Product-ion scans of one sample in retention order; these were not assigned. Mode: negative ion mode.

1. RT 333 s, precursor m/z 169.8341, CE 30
m/z           intensidad
===========================
125.024       49
132.868       24
134.866       100
159.986       6
169.834       42

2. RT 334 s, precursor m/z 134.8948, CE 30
m/z           intensidad
===========================
134.047       2
134.867       13
134.895       100
134.922       1
134.940       1
135.032       1
135.046       1

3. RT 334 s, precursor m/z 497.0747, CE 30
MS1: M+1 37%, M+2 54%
m/z           intensidad
===========================
75.918        17
141.858       18
204.212       17
461.095       100
478.434       21

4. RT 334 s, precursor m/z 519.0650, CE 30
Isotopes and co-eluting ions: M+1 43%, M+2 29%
m/z           intensidad
===========================
96.934        22
116.929       56
347.012       41
348.015       47
349.011       100
350.010       21

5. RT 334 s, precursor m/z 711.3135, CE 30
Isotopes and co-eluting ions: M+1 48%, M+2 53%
m/z           intensidad
===========================
99.048        11
103.915       10
194.667       9
306.520       10
309.175       100

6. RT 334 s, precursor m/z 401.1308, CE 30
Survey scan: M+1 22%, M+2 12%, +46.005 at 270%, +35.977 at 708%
m/z           intensidad
===========================
238.987       1
251.023       5
269.034       100
270.035       7
287.045       3
383.121       1

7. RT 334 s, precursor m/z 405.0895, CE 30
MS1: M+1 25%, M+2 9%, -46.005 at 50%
m/z           intensidad
===========================
67.996        17
209.939       22
226.987       88
269.035       100
320.766       20
391.390       21

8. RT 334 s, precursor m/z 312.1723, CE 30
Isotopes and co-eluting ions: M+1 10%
m/z           intensidad
===========================
51.789        3
312.172       100

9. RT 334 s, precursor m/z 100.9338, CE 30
m/z           intensidad
===========================
59.014        1
73.030        2
100.934       100

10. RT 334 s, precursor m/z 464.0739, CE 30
m/z           intensidad
===========================
61.988        100
110.077       3
389.055       2
419.054       3

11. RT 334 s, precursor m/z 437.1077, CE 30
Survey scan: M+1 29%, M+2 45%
m/z           intensidad
===========================
120.960       5
167.871       2
182.898       2
269.034       100
269.071       4
270.035       12
287.046       3
401.131       5
419.369       2

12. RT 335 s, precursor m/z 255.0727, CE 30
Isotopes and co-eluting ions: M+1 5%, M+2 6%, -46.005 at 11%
m/z           intensidad
===========================
63.953        95
75.741        84
84.847        100
215.673       90

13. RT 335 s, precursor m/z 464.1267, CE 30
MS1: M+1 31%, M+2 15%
m/z           intensidad
===========================
61.988        100
419.050       3

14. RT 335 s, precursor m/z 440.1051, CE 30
m/z           intensidad
===========================
72.105        37
154.176       42
174.165       44
269.034       100
270.035       69

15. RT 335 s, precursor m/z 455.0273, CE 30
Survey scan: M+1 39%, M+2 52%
m/z           intensidad
===========================
152.995       14
330.122       13
391.234       100
409.245       91

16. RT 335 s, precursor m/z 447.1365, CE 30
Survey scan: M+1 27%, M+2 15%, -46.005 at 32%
m/z           intensidad
===========================
56.895        3
173.163       3
180.947       3
251.025       3
269.034       100
270.034       10
334.143       3
341.993       3
401.133       3
423.277       3

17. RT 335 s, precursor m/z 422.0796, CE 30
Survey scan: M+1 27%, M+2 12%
m/z           intensidad
===========================
61.988        100
134.015       17
223.920       18
262.148       17
275.832       18

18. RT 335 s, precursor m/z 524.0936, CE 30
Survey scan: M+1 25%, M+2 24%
m/z           intensidad
===========================
61.988        100
97.933        7
117.156       6
162.143       7
373.761       8
391.235       23

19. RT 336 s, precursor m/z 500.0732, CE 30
m/z           intensidad
===========================
93.936        45
116.929       100
125.124       45
184.038       43
231.018       47
274.866       39
286.107       44
373.094       39
403.455       53
439.023       91
455.020       43
472.016       69

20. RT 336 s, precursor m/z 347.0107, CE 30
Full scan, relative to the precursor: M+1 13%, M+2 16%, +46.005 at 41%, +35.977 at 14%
m/z           intensidad
===========================
109.130       8
113.851       8
117.107       7
132.823       7
138.819       8
214.915       21
246.138       8
329.001       19
332.027       7
347.012       100

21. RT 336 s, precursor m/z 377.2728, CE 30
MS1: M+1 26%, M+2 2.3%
m/z           intensidad
===========================
83.011        33
116.929       100
153.862       34
318.859       37

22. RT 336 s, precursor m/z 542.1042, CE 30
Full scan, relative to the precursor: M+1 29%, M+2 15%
m/z           intensidad
===========================
61.988        100
64.408        8
66.359        7
67.712        7
127.120       7
165.345       7
203.266       7
390.972       8

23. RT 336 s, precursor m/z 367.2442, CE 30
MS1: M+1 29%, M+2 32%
m/z           intensidad
===========================
51.159        80
51.793        87
58.616        76
62.148        81
92.204        95
115.254       100
154.845       83
180.476       83
239.462       86
323.723       77

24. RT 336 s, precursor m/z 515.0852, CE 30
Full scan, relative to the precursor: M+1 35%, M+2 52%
m/z           intensidad
===========================
214.914       1
329.000       1
347.011       100
348.012       10
365.021       1
461.098       21
462.099       3
469.210       2

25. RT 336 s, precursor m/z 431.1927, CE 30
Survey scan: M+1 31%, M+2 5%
m/z           intensidad
===========================
116.929       9
162.916       10
178.911       24
195.102       7
208.073       8
364.918       7
413.185       13
431.193       100

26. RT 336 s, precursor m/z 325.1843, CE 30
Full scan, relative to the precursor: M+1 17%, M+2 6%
m/z           intensidad
===========================
63.271        3
64.522        3
195.396       3
206.940       3
285.579       3
325.184       100

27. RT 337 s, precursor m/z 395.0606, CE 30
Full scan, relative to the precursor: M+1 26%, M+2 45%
m/z           intensidad
===========================
116.928       35
153.017       16
226.987       100
269.034       90
349.011       51

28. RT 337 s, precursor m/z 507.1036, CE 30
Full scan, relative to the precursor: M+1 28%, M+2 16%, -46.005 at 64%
m/z           intensidad
===========================
323.341       5
328.998       7
461.099       100
462.099       14

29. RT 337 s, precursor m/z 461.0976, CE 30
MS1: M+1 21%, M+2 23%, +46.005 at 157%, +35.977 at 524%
m/z           intensidad
===========================
66.909        8
94.892        7
329.003       21
347.010       17
392.462       6
443.081       9
449.058       8
461.098       100

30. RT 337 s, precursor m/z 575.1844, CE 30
m/z           intensidad
===========================
79.927        5
129.056       7
173.046       25
274.881       100
275.880       8
346.246       5
364.015       5
388.967       57
389.966       8
406.981       16

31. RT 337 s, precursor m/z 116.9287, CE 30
m/z           intensidad
===========================
73.030        1
99.926        2
116.929       100

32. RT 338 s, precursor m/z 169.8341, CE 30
m/z           intensidad
===========================
54.003        6
125.025       36
132.868       30
133.050       5
134.865       100
169.834       33

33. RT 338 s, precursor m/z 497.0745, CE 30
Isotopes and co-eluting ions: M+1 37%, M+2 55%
m/z           intensidad
===========================
61.988        3
69.085        2
94.982        3
229.854       2
268.238       4
274.882       8
347.011       4
451.331       3
461.098       100
462.100       17

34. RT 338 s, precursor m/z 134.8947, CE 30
m/z           intensidad
===========================
50.921        1
106.089       1
134.895       100

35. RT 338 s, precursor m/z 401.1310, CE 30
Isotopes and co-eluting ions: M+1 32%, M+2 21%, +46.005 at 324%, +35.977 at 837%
m/z           intensidad
===========================
238.988       1
251.023       5
269.034       100
270.035       6
287.045       3

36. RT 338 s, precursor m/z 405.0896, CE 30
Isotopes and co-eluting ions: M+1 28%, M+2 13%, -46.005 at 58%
m/z           intensidad
===========================
112.904       24
129.077       19
226.988       69
269.034       100
272.036       21
384.655       21

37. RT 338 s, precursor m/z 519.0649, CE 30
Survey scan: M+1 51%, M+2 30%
m/z           intensidad
===========================
95.890        18
116.929       44
148.897       21
226.804       19
347.013       37
348.012       42
349.010       100
350.012       25
506.782       19

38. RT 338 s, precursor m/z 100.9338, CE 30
m/z           intensidad
===========================
73.030        1
100.934       100

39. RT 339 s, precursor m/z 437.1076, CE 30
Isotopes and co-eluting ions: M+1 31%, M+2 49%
m/z           intensidad
===========================
219.096       2
268.995       2
269.002       1
269.034       100
270.035       6
401.134       7

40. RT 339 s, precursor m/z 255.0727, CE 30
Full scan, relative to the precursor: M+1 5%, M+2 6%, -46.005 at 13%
m/z           intensidad
===========================
76.168        100
114.169       88
131.715       89
199.631       86

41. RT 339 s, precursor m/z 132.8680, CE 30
m/z           intensidad
===========================
113.074       6
115.921       16
132.868       100

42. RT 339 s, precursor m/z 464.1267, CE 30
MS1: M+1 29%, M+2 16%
m/z           intensidad
===========================
61.988        100
419.051       2

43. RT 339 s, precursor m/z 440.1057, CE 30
m/z           intensidad
===========================
107.125       47
269.035       100
377.130       56

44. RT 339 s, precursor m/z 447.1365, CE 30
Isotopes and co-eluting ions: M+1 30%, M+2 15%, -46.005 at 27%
m/z           intensidad
===========================
269.006       1
269.034       100
270.035       6
401.131       3

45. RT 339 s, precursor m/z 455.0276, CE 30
m/z           intensidad
===========================
131.878       9
391.234       100
409.245       96
419.049       20

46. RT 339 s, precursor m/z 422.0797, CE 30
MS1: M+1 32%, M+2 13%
m/z           intensidad
===========================
61.988        100
116.919       3
116.928       14
353.200       4

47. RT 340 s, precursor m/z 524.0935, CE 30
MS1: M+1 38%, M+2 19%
m/z           intensidad
===========================
61.988        100
91.891        7
391.236       33
392.235       15

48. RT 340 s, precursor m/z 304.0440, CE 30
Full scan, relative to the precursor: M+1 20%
m/z           intensidad
===========================
174.956       1
276.049       4
304.044       100

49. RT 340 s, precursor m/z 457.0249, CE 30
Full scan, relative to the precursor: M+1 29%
m/z           intensidad
===========================
268.734       25
392.238       100
410.246       57
411.244       36

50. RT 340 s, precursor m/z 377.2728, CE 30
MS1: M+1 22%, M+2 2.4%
m/z           intensidad
===========================
50.587        74
89.562        79
116.929       100

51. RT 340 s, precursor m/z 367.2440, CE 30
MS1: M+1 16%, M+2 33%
m/z           intensidad
===========================
174.976       88
265.796       100

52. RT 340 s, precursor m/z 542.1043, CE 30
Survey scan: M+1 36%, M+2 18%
m/z           intensidad
===========================
61.988        100
219.116       7
276.878       8
333.891       7
361.226       10

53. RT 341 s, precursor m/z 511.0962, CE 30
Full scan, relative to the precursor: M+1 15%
m/z           intensidad
===========================
87.033        37
139.943       41
285.034       55
325.049       100
362.388       46

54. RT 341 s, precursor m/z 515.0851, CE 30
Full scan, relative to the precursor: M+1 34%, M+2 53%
m/z           intensidad
===========================
214.914       1
329.001       2
347.011       100
348.012       10
461.098       21
462.098       3
469.211       3

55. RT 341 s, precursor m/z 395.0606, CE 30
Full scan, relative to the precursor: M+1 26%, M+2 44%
m/z           intensidad
===========================
59.014        100
60.982        62
67.761        74
71.541        66
108.516       75
141.649       69
197.692       67

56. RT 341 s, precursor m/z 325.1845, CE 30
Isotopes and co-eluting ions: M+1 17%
m/z           intensidad
===========================
57.279        1
71.760        1
85.986        1
205.540       1
325.185       100

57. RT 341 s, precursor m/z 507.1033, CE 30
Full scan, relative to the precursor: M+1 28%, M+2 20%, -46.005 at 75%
m/z           intensidad
===========================
60.696        6
61.485        6
68.595        7
461.098       100
462.101       13

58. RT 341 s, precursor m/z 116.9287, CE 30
m/z           intensidad
===========================
73.030        1
99.926        2
116.929       100

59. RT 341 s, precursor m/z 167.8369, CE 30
m/z           intensidad
===========================
40.746        5
44.226        7
50.580        7
120.624       6
132.868       100
167.837       38

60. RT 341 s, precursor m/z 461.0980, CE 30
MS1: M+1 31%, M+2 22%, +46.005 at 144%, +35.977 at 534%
m/z           intensidad
===========================
90.936        5
136.053       5
153.958       5
171.878       5
188.804       6
263.996       6
303.781       5
329.000       30
347.014       14
443.084       6
461.098       100

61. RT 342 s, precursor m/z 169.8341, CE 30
m/z           intensidad
===========================
125.025       34
132.868       31
132.897       4
134.866       100
169.834       32

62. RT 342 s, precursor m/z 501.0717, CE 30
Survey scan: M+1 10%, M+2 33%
m/z           intensidad
===========================
116.928       60
127.002       36
208.906       38
231.015       51
439.023       60
472.018       100

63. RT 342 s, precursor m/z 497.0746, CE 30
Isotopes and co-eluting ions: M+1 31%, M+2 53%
m/z           intensidad
===========================
94.981        3
100.934       6
235.919       2
274.882       8
329.005       2
347.010       4
388.962       3
461.098       100
462.098       17

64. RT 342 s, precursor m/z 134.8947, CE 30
m/z           intensidad
===========================
134.048       2
134.867       12
134.895       100
135.032       1

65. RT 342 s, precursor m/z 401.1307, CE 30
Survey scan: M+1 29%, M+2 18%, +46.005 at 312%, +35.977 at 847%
m/z           intensidad
===========================
238.987       1
251.024       5
269.034       100
270.035       6
287.046       3
383.122       1

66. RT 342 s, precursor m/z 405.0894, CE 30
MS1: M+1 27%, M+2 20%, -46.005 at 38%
m/z           intensidad
===========================
63.073        26
160.103       26
204.015       27
226.988       100
269.034       89
272.034       40
321.078       55

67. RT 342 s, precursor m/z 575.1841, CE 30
m/z           intensidad
===========================
129.056       5
173.046       23
274.881       100
388.968       61
389.970       15
406.979       22
466.504       5

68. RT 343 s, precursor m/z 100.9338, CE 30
m/z           intensidad
===========================
59.014        1
73.030        2
100.934       100

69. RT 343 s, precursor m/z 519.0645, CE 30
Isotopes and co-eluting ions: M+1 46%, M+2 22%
m/z           intensidad
===========================
116.929       23
135.110       23
167.854       22
348.014       47
349.010       100
400.401       23
463.104       32

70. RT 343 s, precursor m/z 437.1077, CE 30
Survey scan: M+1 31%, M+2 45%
m/z           intensidad
===========================
116.929       2
197.145       2
213.932       6
269.034       100
270.036       7
361.065       2
378.824       2
385.911       2
401.133       6

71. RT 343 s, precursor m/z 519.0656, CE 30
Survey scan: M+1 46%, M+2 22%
m/z           intensidad
===========================
186.884       25
343.187       29
347.014       35
348.013       99
349.010       100
463.095       53

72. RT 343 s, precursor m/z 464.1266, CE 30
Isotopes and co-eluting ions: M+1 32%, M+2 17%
m/z           intensidad
===========================
61.988        100
116.929       3
419.052       2

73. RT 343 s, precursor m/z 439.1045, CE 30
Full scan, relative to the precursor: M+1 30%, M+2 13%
m/z           intensidad
===========================
93.885        27
269.034       100
271.034       31
276.037       34
325.181       49

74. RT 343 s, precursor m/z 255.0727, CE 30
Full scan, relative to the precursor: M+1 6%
m/z           intensidad
===========================
169.053       100

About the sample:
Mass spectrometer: Thermo Orbitrap Exploris 120
Study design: Psychrophilic and thermophilic bacterial isolates from raw cow milk were re-inoculated into sterilized milk to profile their metabolites. The study asks how the two groups differ in metabolic signatures relevant to milk spoilage and safety. Each isolate has one run per ion mode.
Sample: method: negative ion mode; group: thermophile; material: sterilized milk culture; strain: isolate ER1; treatment: thermophilic isolate inoculated, 55 C for 48 hours
Dataset: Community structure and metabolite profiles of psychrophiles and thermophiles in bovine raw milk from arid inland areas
